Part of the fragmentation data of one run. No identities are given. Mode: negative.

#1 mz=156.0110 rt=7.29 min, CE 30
{"mz": [156.0109, 133.8606, 92.0489, 79.9797, 78.9716], "abundance": [100, 1, 45, 1, 1]}

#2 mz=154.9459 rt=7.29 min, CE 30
{"mz": [154.9458, 73.0281, 72.9914], "abundance": [100, 1, 6]}

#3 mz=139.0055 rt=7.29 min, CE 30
{"mz": [139.0052, 136.2623, 108.6118, 96.9585, 95.5241, 86.6900, 77.5765, 73.2329, 70.7920], "abundance": [31, 4, 4, 100, 4, 4, 4, 4, 4]}

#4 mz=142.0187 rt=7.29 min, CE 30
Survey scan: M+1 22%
{"mz": [92.1430], "abundance": [100]}

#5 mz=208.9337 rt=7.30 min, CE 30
{"mz": [149.0453, 148.9549, 141.0154, 126.9999], "abundance": [7, 7, 10, 100]}

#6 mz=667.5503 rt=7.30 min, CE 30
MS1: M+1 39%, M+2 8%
{"mz": [536.9889, 292.1008, 203.8227, 82.0769], "abundance": [100, 90, 80, 89]}

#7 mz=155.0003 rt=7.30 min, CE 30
{"mz": [143.0877, 72.9915], "abundance": [14, 100]}

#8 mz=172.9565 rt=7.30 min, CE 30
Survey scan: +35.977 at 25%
{"mz": [172.9564, 154.9458, 76.9684], "abundance": [21, 100, 2]}

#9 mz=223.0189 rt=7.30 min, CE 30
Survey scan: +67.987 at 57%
{"mz": [151.9715, 141.0531, 141.0155, 116.9711, 99.0052], "abundance": [2, 2, 100, 2, 3]}

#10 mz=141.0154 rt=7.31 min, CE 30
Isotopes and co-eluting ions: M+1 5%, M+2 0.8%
{"mz": [133.0299, 118.8608, 115.0899, 109.8886, 101.1122, 90.1178, 86.9089, 79.0026, 76.9396, 76.0903], "abundance": [84, 92, 91, 100, 83, 98, 82, 90, 99, 89]}

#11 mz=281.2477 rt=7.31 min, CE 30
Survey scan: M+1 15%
{"mz": [281.2477, 116.9706], "abundance": [100, 1]}

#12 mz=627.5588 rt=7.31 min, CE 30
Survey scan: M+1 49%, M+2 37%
{"mz": [451.7432, 202.9375, 111.3239, 85.3103, 82.5687], "abundance": [98, 93, 100, 83, 83]}

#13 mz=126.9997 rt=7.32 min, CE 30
{"mz": [107.6414], "abundance": [100]}

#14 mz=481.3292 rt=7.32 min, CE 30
{"mz": [391.2334, 201.0988, 103.7848, 100.3381], "abundance": [100, 100, 69, 58]}

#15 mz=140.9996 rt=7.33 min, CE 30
{"mz": [71.9435], "abundance": [100]}

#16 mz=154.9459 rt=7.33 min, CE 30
{"mz": [154.9458, 94.5652, 72.9914], "abundance": [100, 1, 5]}

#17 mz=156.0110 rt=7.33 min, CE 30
{"mz": [156.0110, 98.0752, 92.0490, 79.9796, 78.9717], "abundance": [100, 1, 52, 4, 2]}

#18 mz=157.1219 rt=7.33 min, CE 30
{"mz": [157.1219, 114.9329, 113.9246, 113.0959, 98.9378, 93.0526, 75.0071], "abundance": [100, 3, 76, 3, 20, 4, 13]}

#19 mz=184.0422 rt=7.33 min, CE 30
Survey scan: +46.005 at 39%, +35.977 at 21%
{"mz": [184.0422, 166.0318, 94.9791, 76.9686, 76.8890], "abundance": [100, 11, 5, 5, 1]}

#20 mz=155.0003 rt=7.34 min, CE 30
{"mz": [128.3336, 72.9915], "abundance": [16, 100]}

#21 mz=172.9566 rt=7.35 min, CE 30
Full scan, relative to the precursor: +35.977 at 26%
{"mz": [172.9565, 154.9833, 154.9458, 154.9159, 76.9684], "abundance": [19, 1, 100, 1, 2]}

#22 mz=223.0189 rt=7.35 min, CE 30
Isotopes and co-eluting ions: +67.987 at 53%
{"mz": [202.9327, 141.0512, 141.0154, 114.1391, 99.0046], "abundance": [3, 2, 100, 2, 5]}

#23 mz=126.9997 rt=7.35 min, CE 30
{"mz": [74.0655, 71.0632], "abundance": [100, 100]}

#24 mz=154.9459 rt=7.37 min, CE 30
{"mz": [154.9458, 151.1581, 135.1587, 128.1546, 72.9914], "abundance": [100, 1, 1, 1, 7]}

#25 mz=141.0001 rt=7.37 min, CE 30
{"mz": [94.1656, 78.1103], "abundance": [100, 91]}

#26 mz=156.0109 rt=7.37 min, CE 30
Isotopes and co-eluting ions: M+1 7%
{"mz": [156.0110, 92.0490, 79.9795, 78.9716], "abundance": [100, 48, 2, 1]}

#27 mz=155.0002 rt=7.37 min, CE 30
{"mz": [102.0969, 93.0008, 72.9915], "abundance": [17, 13, 100]}

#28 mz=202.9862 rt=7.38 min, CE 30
{"mz": [202.9861, 174.9911, 160.9756, 155.2895, 139.3609, 130.3931, 126.7460, 70.3575], "abundance": [33, 100, 43, 3, 3, 4, 3, 3]}

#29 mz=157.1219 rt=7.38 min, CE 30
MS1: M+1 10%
{"mz": [157.1218, 113.9246, 113.0954, 98.9379, 93.0523, 82.9941, 75.0070], "abundance": [100, 69, 4, 19, 5, 2, 13]}

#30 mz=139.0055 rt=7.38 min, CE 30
{"mz": [139.0056, 101.9298, 96.9586], "abundance": [34, 4, 100]}

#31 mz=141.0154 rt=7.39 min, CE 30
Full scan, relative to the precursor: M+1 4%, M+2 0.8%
{"mz": [129.1939, 79.5736], "abundance": [90, 100]}

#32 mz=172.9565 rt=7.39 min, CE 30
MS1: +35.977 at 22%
{"mz": [172.9565, 154.9842, 154.9458, 154.9159, 76.9685], "abundance": [19, 1, 100, 1, 2]}

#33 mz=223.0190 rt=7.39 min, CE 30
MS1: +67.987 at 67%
{"mz": [215.3773, 141.0511, 141.0153, 86.5169, 83.4795, 74.2659], "abundance": [2, 2, 100, 2, 2, 2]}

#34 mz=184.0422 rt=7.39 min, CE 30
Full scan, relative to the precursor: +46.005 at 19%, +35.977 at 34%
{"mz": [184.0421, 166.0316, 118.0152, 94.9789, 84.9104, 77.9290, 76.9684], "abundance": [100, 11, 2, 2, 2, 1, 3]}

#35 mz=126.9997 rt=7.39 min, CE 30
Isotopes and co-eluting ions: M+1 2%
{"mz": [104.3291, 101.3983, 93.3079, 89.1005, 84.4280], "abundance": [100, 94, 85, 95, 86]}

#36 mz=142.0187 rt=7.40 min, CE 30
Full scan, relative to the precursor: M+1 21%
{"mz": [135.2522, 81.6405, 78.5532], "abundance": [100, 95, 100]}

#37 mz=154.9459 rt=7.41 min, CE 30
{"mz": [154.9459, 90.0548, 82.8847, 72.9915], "abundance": [100, 1, 1, 7]}

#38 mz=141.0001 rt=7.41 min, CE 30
{"mz": [131.8437, 121.1586, 98.1014, 97.8528, 96.9901, 96.9062, 90.0882, 72.1011], "abundance": [72, 68, 64, 100, 65, 63, 90, 67]}

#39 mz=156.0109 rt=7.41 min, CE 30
{"mz": [156.0110, 92.0490, 85.0378, 79.9796, 78.9718], "abundance": [100, 46, 1, 2, 1]}

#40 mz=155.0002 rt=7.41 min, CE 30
{"mz": [143.8104, 77.8721, 72.9915], "abundance": [19, 14, 100]}

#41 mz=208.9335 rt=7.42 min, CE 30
{"mz": [166.9827, 154.9447, 141.0152, 126.9998, 72.9788], "abundance": [17, 13, 20, 100, 10]}

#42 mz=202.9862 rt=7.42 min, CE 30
{"mz": [202.9862, 201.0792, 174.9910, 160.9751, 132.9810], "abundance": [42, 7, 100, 44, 6]}

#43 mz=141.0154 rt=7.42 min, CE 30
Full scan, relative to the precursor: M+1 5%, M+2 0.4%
{"mz": [136.9514, 112.6364, 86.2670], "abundance": [96, 83, 100]}

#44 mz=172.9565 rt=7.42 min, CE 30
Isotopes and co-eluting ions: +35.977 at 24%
{"mz": [172.9565, 154.9458, 154.9153, 76.9684], "abundance": [19, 100, 1, 2]}

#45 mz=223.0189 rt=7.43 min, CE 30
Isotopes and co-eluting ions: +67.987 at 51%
{"mz": [194.9293, 141.0520, 141.0153, 99.0049], "abundance": [2, 3, 100, 4]}

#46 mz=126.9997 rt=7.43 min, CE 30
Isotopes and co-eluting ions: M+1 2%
{"mz": [117.5046], "abundance": [100]}

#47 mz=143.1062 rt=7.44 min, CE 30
{"mz": [143.1066, 126.1657, 125.0157], "abundance": [100, 15, 16]}

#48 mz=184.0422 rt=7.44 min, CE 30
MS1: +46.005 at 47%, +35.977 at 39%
{"mz": [184.0421, 166.0317, 94.9792, 76.9684], "abundance": [100, 9, 2, 6]}

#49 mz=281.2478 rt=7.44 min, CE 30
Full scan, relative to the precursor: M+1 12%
{"mz": [281.2476, 278.1508], "abundance": [100, 1]}

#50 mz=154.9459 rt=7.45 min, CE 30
{"mz": [154.9458, 131.6392, 78.0718, 72.9915], "abundance": [100, 1, 1, 6]}

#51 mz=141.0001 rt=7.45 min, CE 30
{"mz": [79.2701, 77.1119, 70.0431], "abundance": [100, 86, 76]}

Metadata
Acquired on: Thermo Q Exactive Plus Orbitrap
This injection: method: CSH, negative mode; run type: pooled QC; material: Jejunum
Data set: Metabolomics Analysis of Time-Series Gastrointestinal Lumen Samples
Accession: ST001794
